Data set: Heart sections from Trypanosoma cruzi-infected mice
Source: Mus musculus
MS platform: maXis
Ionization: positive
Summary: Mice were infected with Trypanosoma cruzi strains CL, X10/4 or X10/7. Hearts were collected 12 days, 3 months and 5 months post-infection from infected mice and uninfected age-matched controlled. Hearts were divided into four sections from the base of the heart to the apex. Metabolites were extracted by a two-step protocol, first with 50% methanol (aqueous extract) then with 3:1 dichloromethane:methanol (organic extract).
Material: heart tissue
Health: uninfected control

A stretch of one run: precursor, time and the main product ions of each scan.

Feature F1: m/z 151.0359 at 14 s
78.996: 4
82.015: 10
82.037: 5
83.017: 3
86.967: 2
86.992: 66
88.992: 3
96.988: 12
97.007: 3
100.025: 21
101.027: 3
102.007: 3
105.004: 100
106.000: 10
107.002: 2
107.077: 4
110.007: 7
117.073: 3
118.035: 13
119.036: 5
120.030: 2
123.015: 58
124.011: 5
128.021: 21
135.055: 4
146.027: 6
147.035: 4

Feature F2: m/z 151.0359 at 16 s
82.013: 26
84.079: 6
86.993: 71
87.993: 5
88.991: 9
96.985: 4
98.121: 7
100.024: 46
101.022: 5
105.003: 67
106.006: 11
106.997: 10
110.008: 9
114.984: 3
118.036: 67
119.040: 6
123.014: 100
123.044: 4
124.020: 4
128.019: 13
129.021: 14
146.030: 38
147.033: 3
148.029: 7

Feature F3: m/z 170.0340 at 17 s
79.052: 5
81.056: 10
84.958: 15
87.958: 11
100.026: 11
102.970: 14
104.023: 14
105.002: 27
106.006: 16
106.064: 14
119.033: 13
121.017: 10
122.028: 13
123.064: 11
124.073: 35
126.025: 13
134.061: 100
137.045: 47
145.991: 10
147.027: 15
151.046: 31
152.033: 15
152.072: 74
154.075: 6
164.975: 9
170.032: 17

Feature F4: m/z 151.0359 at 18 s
77.042: 7
81.007: 11
82.014: 43
86.993: 68
89.033: 7
94.064: 4
95.071: 6
100.026: 55
105.003: 100
108.080: 7
110.006: 19
111.010: 7
115.002: 7
118.034: 32
122.071: 6
123.014: 69
124.015: 5
125.991: 8
128.021: 34
129.020: 6
129.920: 7
132.995: 6
134.097: 6
139.963: 8
146.028: 51

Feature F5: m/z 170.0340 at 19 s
82.064: 6
83.060: 5
83.991: 14
84.960: 21
92.025: 10
95.068: 9
96.074: 11
105.006: 15
111.099: 8
119.028: 11
124.072: 20
124.090: 12
128.022: 19
134.062: 100
137.041: 17
139.050: 14
140.073: 14
140.998: 8
151.061: 4
152.071: 54
153.073: 11
160.059: 8

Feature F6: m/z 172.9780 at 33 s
80.050: 14
84.959: 100
89.909: 18
90.948: 15
97.968: 8
98.982: 27
99.003: 11
102.970: 23
108.988: 8
114.966: 14
116.930: 8
118.922: 19
120.978: 11
128.952: 10
133.931: 13
136.933: 16
136.954: 13
137.025: 9
137.953: 5
139.040: 16
141.957: 14
141.991: 7
146.958: 15
147.969: 11
148.956: 16
154.946: 34
157.941: 13

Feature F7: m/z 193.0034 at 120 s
79.054: 15
84.957: 100
100.985: 16
107.048: 26
108.866: 5
118.942: 12
122.065: 15
134.941: 10
135.042: 57
135.943: 16
150.977: 11
173.932: 12
174.995: 26
188.928: 11
193.001: 29

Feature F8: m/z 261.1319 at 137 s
79.052: 9
81.060: 11
87.009: 9
96.082: 12
103.054: 8
109.027: 10
119.059: 6
120.077: 6
121.969: 9
129.066: 8
130.054: 6
134.069: 15
145.091: 12
154.070: 11
171.038: 9
175.076: 13
183.073: 9
183.101: 7
188.147: 7
190.964: 11
196.132: 10
209.069: 6
212.028: 11
213.141: 11
216.125: 17
246.203: 11
261.133: 100

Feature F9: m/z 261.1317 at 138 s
79.052: 12
81.069: 16
82.976: 13
85.028: 13
88.992: 17
91.058: 17
97.062: 12
98.071: 16
99.085: 15
103.053: 13
111.093: 13
121.092: 12
123.052: 11
123.080: 10
125.048: 15
129.069: 10
129.974: 11
130.085: 9
134.061: 10
136.065: 12
145.067: 11
149.040: 12
155.966: 12
165.071: 15
170.952: 9
172.109: 14
175.074: 17
196.103: 13
198.098: 13
206.094: 10
211.098: 13
216.055: 12
218.120: 12
226.128: 9
251.968: 16
261.130: 100

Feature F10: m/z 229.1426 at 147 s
81.069: 12
95.083: 11
96.046: 11
109.065: 9
109.102: 10
113.963: 12
119.089: 10
121.098: 12
123.119: 12
125.097: 9
128.048: 4
142.080: 13
150.049: 12
153.955: 11
156.957: 10
163.952: 14
179.069: 12
186.223: 11
211.924: 13
221.884: 8
229.142: 100

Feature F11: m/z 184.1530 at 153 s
78.995: 7
79.054: 40
81.067: 16
83.029: 8
85.058: 12
90.949: 16
91.946: 19
95.015: 12
95.086: 36
97.023: 24
98.096: 19
100.076: 14
102.090: 18
109.064: 15
116.973: 25
118.966: 16
118.978: 15
123.083: 55
124.082: 7
128.060: 16
138.097: 20
139.089: 18
140.068: 17
156.138: 100

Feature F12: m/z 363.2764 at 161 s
75.026: 9
77.039: 6
79.022: 6
79.055: 12
81.070: 6
84.955: 6
91.053: 6
97.067: 9
105.981: 5
121.019: 8
121.107: 9
123.080: 16
137.009: 21
139.023: 14
153.000: 17
153.063: 7
155.021: 49
156.019: 8
156.096: 6
156.997: 6
170.086: 5
170.114: 5
171.014: 100
172.013: 7
172.996: 9
173.013: 7
173.129: 7
177.103: 6
180.068: 6
189.129: 5
251.147: 14
262.223: 5
305.170: 5
321.170: 6
361.168: 5
361.208: 6

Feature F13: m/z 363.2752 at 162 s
83.054: 6
93.040: 5
95.073: 5
95.086: 8
98.987: 6
105.044: 6
105.070: 10
111.047: 8
119.086: 10
121.014: 15
121.101: 6
122.993: 6
123.084: 11
125.085: 5
129.142: 6
137.009: 27
138.987: 12
139.029: 6
141.012: 6
148.116: 6
153.003: 15
154.979: 5
155.019: 42
156.018: 6
156.998: 13
166.972: 5
171.015: 100
171.083: 5
172.014: 17
172.996: 12
185.137: 5
205.064: 5
227.119: 6
251.147: 6
267.146: 6
327.214: 5

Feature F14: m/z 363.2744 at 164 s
75.025: 11
79.022: 4
79.058: 4
81.032: 4
86.094: 4
93.035: 5
93.070: 7
94.031: 4
95.050: 6
104.981: 4
105.070: 8
111.083: 5
117.013: 4
121.016: 6
129.073: 5
137.008: 22
138.990: 4
139.007: 5
141.021: 7
153.006: 18
155.019: 69
156.015: 6
156.999: 5
171.015: 100
173.009: 6
179.072: 4
187.113: 4
189.028: 7
214.134: 5
217.158: 6
226.974: 4
251.149: 9
252.150: 5
267.144: 4
305.167: 6
361.193: 7

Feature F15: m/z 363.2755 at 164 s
75.027: 7
79.053: 8
81.070: 5
83.088: 3
85.064: 3
86.099: 4
91.056: 7
93.069: 6
95.087: 4
98.986: 4
101.060: 3
111.080: 10
118.997: 6
120.999: 4
121.014: 6
123.056: 6
123.077: 7
137.011: 29
139.025: 6
145.078: 4
153.003: 21
154.965: 4
155.020: 36
156.021: 8
156.996: 12
157.995: 4
163.116: 3
168.004: 4
171.015: 100
172.019: 7
179.106: 6
182.995: 4
184.076: 4
186.084: 4
189.032: 5
251.149: 3

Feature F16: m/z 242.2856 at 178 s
93.072: 10
133.077: 6
133.102: 11
157.097: 4
158.034: 6
186.108: 6
223.066: 6
242.287: 100

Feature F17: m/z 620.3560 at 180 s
79.059: 2
81.034: 2
81.068: 3
86.096: 35
87.100: 4
95.086: 1
97.065: 4
98.983: 2
100.103: 1
101.022: 1
104.107: 5
105.068: 2
107.084: 2
123.084: 2
124.080: 1
125.001: 39
126.002: 1
127.008: 1
133.106: 1
143.010: 2
165.093: 1
176.859: 1
178.179: 1
178.919: 1
184.074: 100
185.072: 3
186.080: 1
201.121: 1
224.249: 1
233.198: 1
337.275: 2
356.264: 1
417.870: 1
478.180: 1
620.353: 5

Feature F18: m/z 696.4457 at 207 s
84.080: 1
86.096: 22
87.097: 1
98.985: 2
104.107: 3
125.000: 22
184.074: 100
185.076: 5
341.302: 2
646.403: 3
693.462: 1
696.442: 2

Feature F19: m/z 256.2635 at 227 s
95.085: 5
123.076: 14
130.123: 9
137.964: 8
140.985: 10
143.082: 14
144.959: 12
152.968: 13
237.114: 5
256.267: 100

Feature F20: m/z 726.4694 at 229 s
79.055: 2
86.096: 26
87.098: 2
95.084: 2
98.986: 3
99.043: 1
104.107: 4
109.097: 1
125.000: 19
131.050: 1
143.014: 1
166.064: 1
184.074: 100
185.077: 6
186.082: 1
726.466: 1

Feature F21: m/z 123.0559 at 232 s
78.029: 13
80.049: 98
96.043: 14
105.042: 4
123.057: 100

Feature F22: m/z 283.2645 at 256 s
81.068: 62
85.075: 57
95.086: 57
96.085: 61
97.066: 89
102.092: 100
102.945: 48
107.085: 52
111.081: 54
111.123: 70
121.107: 70
123.116: 61
139.096: 52
139.112: 48
152.966: 46
162.091: 43
184.070: 86
201.104: 32
261.897: 52
262.892: 29
263.231: 50
281.270: 73

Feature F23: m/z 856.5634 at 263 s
81.069: 1
86.096: 18
91.055: 1
104.108: 2
125.000: 13
184.074: 100
185.078: 5
341.305: 1
854.544: 1
856.575: 2

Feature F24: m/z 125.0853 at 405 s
78.034: 21
80.049: 20
81.052: 43
83.061: 100
84.044: 50
84.063: 21
107.060: 22
109.062: 17
125.085: 60

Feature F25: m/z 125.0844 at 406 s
80.047: 35
83.060: 93
84.045: 16
84.063: 42
97.046: 23
106.885: 33
107.057: 33
125.088: 100

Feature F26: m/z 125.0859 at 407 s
81.052: 34
83.061: 100
107.060: 84
109.038: 30

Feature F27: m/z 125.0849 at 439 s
83.061: 100
84.041: 33
125.087: 90

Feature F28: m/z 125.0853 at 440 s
83.061: 62
108.057: 31
125.088: 100

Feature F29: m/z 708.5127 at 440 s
91.054: 5
147.117: 16
148.120: 1
161.131: 1
251.047: 28
252.051: 4
269.061: 1
307.110: 10
308.115: 1
327.079: 95
328.083: 20
329.090: 2
345.088: 1
363.173: 4
383.141: 76
384.146: 18
385.145: 3
439.204: 85
440.207: 22
441.213: 3
495.267: 100
496.270: 29
497.273: 4
551.329: 52
552.334: 19
553.340: 3
607.392: 46
608.394: 20
609.399: 3
663.454: 26
664.457: 10
665.463: 3
708.513: 9

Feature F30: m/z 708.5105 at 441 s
91.054: 5
105.071: 1
119.085: 1
133.100: 1
147.117: 15
148.120: 1
251.047: 29
252.053: 5
269.060: 1
307.110: 11
308.113: 2
327.078: 85
328.082: 13
329.080: 2
363.171: 4
383.141: 74
384.145: 15
385.146: 2
439.203: 83
440.208: 21
441.212: 3
495.266: 100
496.269: 30
497.272: 5
551.328: 56
552.332: 20
553.335: 3
607.389: 44
608.394: 19
609.398: 4
663.454: 26
664.458: 11
665.453: 3
708.513: 8
